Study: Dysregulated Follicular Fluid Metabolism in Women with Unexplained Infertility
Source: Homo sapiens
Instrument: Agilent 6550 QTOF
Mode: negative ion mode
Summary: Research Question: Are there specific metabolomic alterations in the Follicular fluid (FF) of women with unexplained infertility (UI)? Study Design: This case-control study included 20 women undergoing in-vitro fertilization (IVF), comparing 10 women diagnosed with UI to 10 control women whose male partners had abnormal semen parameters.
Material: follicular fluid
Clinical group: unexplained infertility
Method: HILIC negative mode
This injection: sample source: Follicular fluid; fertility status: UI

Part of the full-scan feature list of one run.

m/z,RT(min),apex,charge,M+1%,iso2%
319.020,19.36,4.4e2,-,-,-
260.784,19.36,3.1e2,-,-,-
207.931,19.37,9.5e2,-,-,-
144.963,19.37,6.3e2,-,-,-
171.020,19.37,4.6e2,-,-,-
203.842,19.37,4.0e2,-,-,-
256.986,19.37,3.3e2,-,-,-
165.840,19.39,6.7e2,-,-,-
156.925,19.39,6.3e2,-,-,-
229.875,19.42,7.1e2,-,-,-
152.977,19.42,6.4e2,-,-,-
363.008,19.42,4.8e2,-,-,-
264.782,19.42,4.3e2,-,-,-
304.053,19.46,8.2e2,-,-,-
176.046,19.46,4.2e2,-,-,-
173.830,19.47,5.3e2,-,-,-
119.914,19.47,3.2e2,-,-,-
247.101,19.49,8.0e2,-,-,-
142.066,19.49,6.3e2,-,-,-
365.023,19.49,5.6e2,-,-,-
163.004,19.49,4.9e2,-,-,-
256.821,19.49,4.5e2,-,-,-
138.919,19.55,6.6e2,-,-,-
146.963,19.55,5.8e2,-,-,-
230.849,19.55,4.7e2,-,-,-
130.065,19.55,4.4e2,-,-,-
144.946,19.55,4.2e2,-,-,-
127.002,19.55,3.8e2,-,-,-
343.073,19.55,3.7e2,-,-,-
220.985,19.57,3.8e2,-,-,-
181.837,19.59,9.0e2,-,-,-
140.917,19.59,6.7e2,-,-,-
283.264,19.59,5.2e2,-,-,-
143.867,19.60,7.1e2,-,-,-
317.098,19.60,6.3e2,-,-,-
120.936,19.60,5.4e2,-,-,-
200.919,19.60,5.2e2,-,-,-
150.947,19.60,4.7e2,-,-,-
134.892,19.60,4.2e2,-,-,-
150.982,19.60,3.6e2,-,-,-
143.886,19.62,1.0e3,-,-,-
132.885,19.62,8.9e2,-,-,-
220.847,19.62,7.6e2,-,-,-
154.972,19.62,5.8e2,-,-,-
170.891,19.62,4.5e2,-,-,-
123.009,19.65,2.9e2,-,-,-
177.844,19.67,1.3e3,-,-,-
162.017,19.67,5.9e2,-,-,-
206.837,19.67,2.9e2,-,-,-
206.937,19.68,5.4e2,-,-,-
256.769,19.68,4.5e2,-,-,-
156.955,19.68,4.1e2,-,-,-
258.819,19.68,3.8e2,-,-,-
144.967,19.75,9.2e2,-,-,-
154.961,19.75,6.1e2,-,-,-
206.868,19.75,5.2e2,-,-,-
121.029,19.75,5.0e2,-,-,-
172.953,19.75,3.0e2,-,-,-
111.009,19.76,5.2e2,-,-,-
203.844,19.76,5.2e2,-,-,-
151.921,19.76,3.5e2,-,-,-
209.833,19.78,1.3e3,-,-,-
184.950,19.78,9.2e2,-,-,-
162.019,19.78,8.0e2,-,-,-
611.144,19.78,6.2e2,-,-,-
176.825,19.78,5.5e2,-,-,-
170.893,19.78,4.8e2,-,-,-
206.970,19.78,4.2e2,-,-,-
365.053,19.78,3.5e2,-,-,-
119.913,19.78,2.9e2,-,-,-
306.074,19.80,1.0e3,-,-,-
143.865,19.80,7.2e2,-,-,-
156.924,19.80,6.1e2,-,-,-
186.914,19.80,3.8e2,-,-,-
328.060,19.80,3.8e2,-,-,-
339.016,19.80,3.2e2,-,-,-
165.837,19.81,6.1e2,-,-,-
156.953,19.81,5.8e2,-,-,-
134.895,19.85,5.0e2,-,-,-
151.918,19.86,4.2e2,-,-,-
248.973,19.86,4.0e2,-,-,-
304.024,19.88,3.3e2,-,-,-
138.919,19.91,7.3e2,-,-,-
225.896,19.91,4.6e2,-,-,-
127.004,19.91,4.1e2,-,-,-
144.962,19.94,6.4e2,-,-,-
263.848,19.94,4.1e2,-,-,-
158.953,19.94,3.2e2,-,-,-
220.845,19.96,7.3e2,-,-,-
176.826,19.96,4.7e2,-,-,-
112.906,19.96,4.3e2,-,-,-
313.081,19.96,4.2e2,-,-,-
208.936,19.96,3.9e2,-,-,-
152.883,19.96,3.9e2,-,-,-
143.883,19.98,8.4e2,-,-,-
217.849,19.98,6.4e2,-,-,-
268.801,19.98,5.2e2,-,-,-
146.966,19.98,4.6e2,-,-,-
230.957,19.99,7.2e2,-,-,-
217.865,19.99,5.3e2,-,-,-
246.921,19.99,4.2e2,-,-,-
185.878,20.01,5.2e2,-,-,-
220.985,20.01,4.1e2,-,-,-
209.833,20.06,9.2e2,-,-,-
143.887,20.06,7.7e2,-,-,-
208.866,20.06,5.2e2,-,-,-
262.784,20.06,4.7e2,-,-,-
113.024,20.06,3.5e2,-,-,-
216.968,20.06,3.4e2,-,-,-
146.962,20.08,5.4e2,-,-,-
182.988,20.08,3.7e2,-,-,-
261.845,20.08,3.3e2,-,-,-
305.045,20.11,1.0e3,-,-,-
256.952,20.11,4.7e2,-,-,-
192.988,20.11,3.6e2,-,-,-
165.840,20.14,6.8e2,-,-,-
229.874,20.14,6.4e2,-,-,-
198.905,20.14,5.6e2,-,-,-
134.988,20.14,3.9e2,-,-,-
171.017,20.14,3.6e2,-,-,-
223.838,20.16,1.0e3,-,-,-
180.974,20.17,1.0e3,-,-,-
202.802,20.17,7.8e2,-,-,-
207.931,20.17,6.4e2,-,-,-
222.844,20.17,6.0e2,-,-,-
142.067,20.17,4.2e2,-,-,-
146.939,20.17,3.2e2,-,-,-
171.833,20.19,9.2e2,-,-,-
206.938,20.19,7.6e2,-,-,-
356.991,20.19,5.1e2,-,-,-
150.887,20.19,4.4e2,-,-,-
146.986,20.19,3.7e2,-,-,-
255.232,20.24,7.5e2,-,-,-
134.894,20.24,5.2e2,-,-,-
222.842,20.24,4.8e2,-,-,-
116.995,20.24,3.9e2,-,-,-
145.883,20.24,3.9e2,-,-,-
317.100,20.26,6.8e2,-,-,-
115.003,20.26,2.8e2,-,-,-
317.058,20.34,8.7e2,-,-,-
223.836,20.35,1.2e3,-,-,-
132.885,20.35,8.5e2,-,-,-
249.038,20.35,5.3e2,-,-,-
112.905,20.35,3.3e2,-,-,-
365.054,20.35,2.7e2,-,-,-
259.813,20.37,9.3e2,-,-,-
198.907,20.37,7.0e2,-,-,-
258.820,20.37,4.9e2,-,-,-
170.873,20.37,4.9e2,-,-,-
262.785,20.37,4.2e2,-,-,-
150.984,20.37,3.2e2,-,-,-
263.847,20.39,5.1e2,-,-,-
228.852,20.44,5.4e2,-,-,-
156.924,20.46,6.0e2,-,-,-
129.867,20.46,3.4e2,-,-,-
189.869,20.46,3.4e2,-,-,-
133.014,20.47,9.9e2,-,-,-
230.954,20.47,7.2e2,-,-,-
220.847,20.47,6.4e2,-,-,-
124.888,20.50,6.1e2,-,-,-
261.848,20.50,3.2e2,-,-,-
207.930,20.53,6.0e2,-,-,-
170.891,20.53,5.7e2,-,-,-
265.850,20.55,8.6e2,-,-,-
120.937,20.55,5.0e2,-,-,-
165.841,20.57,6.2e2,-,-,-
152.979,20.57,5.5e2,-,-,-
217.848,20.59,6.7e2,-,-,-
182.955,20.59,5.1e2,-,-,-
249.847,20.59,4.5e2,-,-,-
247.849,20.59,3.4e2,-,-,-
206.972,20.60,6.6e2,-,-,-
180.932,20.60,4.4e2,-,-,-
154.974,20.64,5.0e2,-,-,-
256.955,20.65,7.2e2,-,-,-
127.004,20.65,5.2e2,-,-,-
170.989,20.65,3.9e2,-,-,-
119.914,20.65,3.8e2,-,-,-
144.963,20.67,8.5e2,-,-,-
247.096,20.67,4.7e2,-,-,-
184.945,20.67,4.5e2,-,-,-
146.942,20.67,3.8e2,-,-,-
256.769,20.67,2.9e2,-,-,-
220.845,20.70,7.6e2,-,-,-
409.655,20.73,1.1e3,-,-,-
312.882,20.73,4.5e2,-,-,-
126.904,20.73,4.2e2,-,-,-
314.880,20.73,3.9e2,-,-,-
114.988,20.73,3.1e2,-,-,-
132.996,20.75,1.1e3,-,-,-
186.873,20.75,5.9e2,-,-,-
247.040,20.77,9.9e2,-,-,-
176.826,20.77,5.8e2,-,-,-
138.918,20.77,5.7e2,-,-,-
185.876,20.77,5.1e2,-,-,-
146.964,20.77,4.6e2,-,-,-
256.823,20.77,3.7e2,-,-,-
140.917,20.78,7.8e2,-,-,-
163.004,20.78,5.9e2,-,-,-
137.899,20.78,3.9e2,-,-,-
317.827,20.78,3.7e2,-,-,-
116.049,20.80,9.8e2,-,-,-
305.047,20.80,8.2e2,-,-,-
206.939,20.84,6.9e2,-,-,-
156.926,20.84,6.0e2,-,-,-
154.960,20.84,6.0e2,-,-,-
267.847,20.84,4.2e2,-,-,-
158.953,20.84,3.9e2,-,-,-
361.009,20.85,4.2e2,-,-,-
126.881,20.87,4.9e2,-,-,-
200.917,20.87,4.7e2,-,-,-
317.832,20.90,5.5e2,-,-,-
113.023,20.90,4.6e2,-,-,-
264.990,20.90,4.0e2,-,-,-
216.968,20.90,3.7e2,-,-,-
187.874,20.95,5.9e2,-,-,-
247.099,20.95,5.4e2,-,-,-
230.848,20.95,5.0e2,-,-,-
262.782,20.95,4.0e2,-,-,-
247.851,20.97,5.1e2,-,-,-
208.933,20.97,4.5e2,-,-,-
132.885,20.98,9.6e2,-,-,-
255.232,20.98,5.5e2,-,-,-
283.265,20.98,4.4e2,-,-,-
144.966,21.00,1.0e3,-,-,-
228.851,21.00,5.6e2,-,-,-
151.920,21.00,4.8e2,-,-,-
126.904,21.00,4.2e2,-,-,-
143.866,21.04,1.2e3,-,-,-
208.867,21.04,4.4e2,-,-,-
222.845,21.04,4.3e2,-,-,-
121.029,21.04,4.0e2,-,-,-
220.929,21.04,2.9e2,-,-,-
146.964,21.05,5.6e2,-,-,-
110.909,21.05,5.2e2,-,-,-
249.845,21.05,4.5e2,-,-,-
176.044,21.05,3.4e2,-,-,-
124.925,21.05,3.0e2,-,-,-
146.024,21.05,2.8e2,-,-,-
317.098,21.07,5.8e2,-,-,-
200.921,21.07,5.6e2,-,-,-
170.987,21.07,4.7e2,-,-,-
163.002,21.07,4.5e2,-,-,-
258.820,21.07,3.9e2,-,-,-
207.931,21.10,7.4e2,-,-,-
196.909,21.13,1.1e3,-,-,-
186.872,21.13,6.1e2,-,-,-
154.962,21.15,5.6e2,-,-,-
176.825,21.15,3.8e2,-,-,-
256.821,21.17,4.2e2,-,-,-
255.233,21.18,6.3e2,-,-,-
165.840,21.18,5.8e2,-,-,-
305.050,21.20,7.4e2,-,-,-
148.949,21.20,6.3e2,-,-,-
247.850,21.20,4.8e2,-,-,-
267.846,21.20,4.7e2,-,-,-
356.992,21.20,4.3e2,-,-,-
156.954,21.20,3.4e2,-,-,-
225.897,21.24,4.9e2,-,-,-
208.936,21.25,5.0e2,-,-,-
218.930,21.25,2.7e2,-,-,-
152.979,21.27,7.1e2,-,-,-
229.874,21.27,6.7e2,-,-,-
220.985,21.27,6.1e2,-,-,-
182.987,21.27,4.4e2,-,-,-
208.929,21.27,3.5e2,-,-,-
129.892,21.27,2.9e2,-,-,-
173.830,21.30,4.0e2,-,-,-
196.909,21.33,1.1e3,-,-,-
152.884,21.33,4.3e2,-,-,-
263.849,21.33,4.0e2,-,-,-
206.936,21.35,7.2e2,-,-,-
206.973,21.35,5.0e2,-,-,-
129.867,21.35,3.8e2,-,-,-
312.881,21.37,4.4e2,-,-,-
196.944,21.38,8.4e2,-,-,-
116.996,21.38,4.4e2,-,-,-
261.848,21.38,3.8e2,-,-,-
305.046,21.40,4.7e2,-,-,-
170.894,21.43,5.7e2,-,-,-
249.846,21.43,5.3e2,-,-,-
208.866,21.43,3.8e2,-,-,-
259.814,21.45,1.4e3,-,-,-
156.925,21.45,6.6e2,-,-,-
137.899,21.45,3.2e2,-,-,-
247.041,21.47,9.9e2,-,-,-
186.874,21.47,5.1e2,-,-,-
126.904,21.47,4.3e2,-,-,-
267.846,21.50,3.7e2,-,-,-
152.977,21.54,6.8e2,-,-,-
279.856,21.54,6.1e2,-,-,-
317.098,21.54,5.6e2,-,-,-
163.001,21.54,4.0e2,-,-,-
158.949,21.54,3.1e2,-,-,-
239.903,21.54,2.9e2,-,-,-
262.785,21.56,3.4e2,-,-,-
171.020,21.56,3.3e2,-,-,-
231.871,21.56,3.0e2,-,-,-
132.885,21.57,7.5e2,-,-,-
315.070,21.57,5.5e2,-,-,-
190.962,21.57,3.5e2,-,-,-
306.936,21.57,3.4e2,-,-,-
187.873,21.59,6.0e2,-,-,-
216.966,21.59,4.7e2,-,-,-
208.867,21.61,4.4e2,-,-,-
230.849,21.61,4.2e2,-,-,-
261.812,21.61,2.8e2,-,-,-
217.856,21.62,5.5e2,-,-,-
173.830,21.62,4.0e2,-,-,-
256.820,21.62,3.5e2,-,-,-
230.954,21.64,8.0e2,-,-,-
138.920,21.64,7.5e2,-,-,-
185.878,21.64,5.8e2,-,-,-
222.844,21.64,5.1e2,-,-,-
258.818,21.64,4.8e2,-,-,-
186.875,21.69,7.9e2,-,-,-
116.049,21.69,5.2e2,-,-,-
114.988,21.69,4.3e2,-,-,-
165.839,21.72,6.1e2,-,-,-
180.973,21.74,8.5e2,-,-,-
163.003,21.74,4.2e2,-,-,-
217.852,21.77,6.0e2,-,-,-
265.843,21.77,5.0e2,-,-,-
314.882,21.77,3.6e2,-,-,-
182.954,21.79,7.5e2,-,-,-
248.975,21.79,5.7e2,-,-,-
317.099,21.79,5.3e2,-,-,-
186.870,21.79,4.9e2,-,-,-
150.982,21.79,3.8e2,-,-,-
228.852,21.80,6.2e2,-,-,-
263.847,21.80,6.0e2,-,-,-
124.924,21.80,5.0e2,-,-,-
267.848,21.80,3.7e2,-,-,-
110.908,21.82,7.4e2,-,-,-
183.914,21.82,6.5e2,-,-,-
216.964,21.82,3.3e2,-,-,-
229.872,21.84,7.3e2,-,-,-
256.955,21.84,6.8e2,-,-,-
181.835,21.84,5.8e2,-,-,-
208.867,21.84,4.3e2,-,-,-
134.988,21.84,3.2e2,-,-,-
188.859,21.85,3.9e2,-,-,-
176.825,21.85,3.7e2,-,-,-
228.991,21.85,3.1e2,-,-,-
146.963,21.89,6.0e2,-,-,-
150.886,21.89,4.0e2,-,-,-
146.024,21.89,2.7e2,-,-,-
112.905,21.92,4.0e2,-,-,-
220.985,21.93,5.0e2,-,-,-
235.925,21.93,4.2e2,-,-,-
257.070,21.93,3.2e2,-,-,-
253.826,21.95,4.3e2,-,-,-
127.004,21.95,4.1e2,-,-,-
248.971,21.95,4.1e2,-,-,-
126.903,21.95,3.9e2,-,-,-
196.945,21.97,7.4e2,-,-,-
256.769,21.97,4.6e2,-,-,-
247.850,21.97,2.8e2,-,-,-
196.911,21.98,7.8e2,-,-,-
306.937,21.98,3.1e2,-,-,-
144.966,22.00,8.3e2,-,-,-
315.830,22.00,5.5e2,-,-,-
317.829,22.00,4.7e2,-,-,-
151.920,22.00,4.7e2,-,-,-
206.940,22.02,6.8e2,-,-,-
249.847,22.02,5.1e2,-,-,-
230.849,22.02,3.8e2,-,-,-
315.072,22.03,4.7e2,-,-,-
239.903,22.03,3.6e2,-,-,-
166.923,22.05,1.3e3,-,-,-
116.050,22.05,4.4e2,-,-,-
171.020,22.08,3.4e2,-,-,-
248.975,22.11,5.4e2,-,-,-
256.821,22.11,4.4e2,-,-,-
229.875,22.13,7.2e2,-,-,-
279.858,22.13,6.4e2,-,-,-
170.988,22.13,6.0e2,-,-,-
206.936,22.13,5.9e2,-,-,-
145.883,22.13,2.6e2,-,-,-
207.931,22.15,6.2e2,-,-,-
186.917,22.15,5.5e2,-,-,-
176.042,22.15,3.6e2,-,-,-
265.849,22.16,6.3e2,-,-,-
116.035,22.16,5.5e2,-,-,-
246.921,22.16,4.1e2,-,-,-
188.858,22.16,3.0e2,-,-,-
143.864,22.20,5.7e2,-,-,-
150.888,22.20,3.4e2,-,-,-
223.838,22.21,1.4e3,-,-,-
206.970,22.21,5.9e2,-,-,-
267.846,22.21,3.4e2,-,-,-
165.838,22.23,6.6e2,-,-,-
200.920,22.23,5.3e2,-,-,-
315.072,22.23,3.4e2,-,-,-
206.869,22.25,6.4e2,-,-,-
135.901,22.25,6.0e2,-,-,-
206.939,22.25,4.5e2,-,-,-
126.881,22.25,3.6e2,-,-,-
261.849,22.25,2.8e2,-,-,-
305.050,22.28,5.5e2,-,-,-
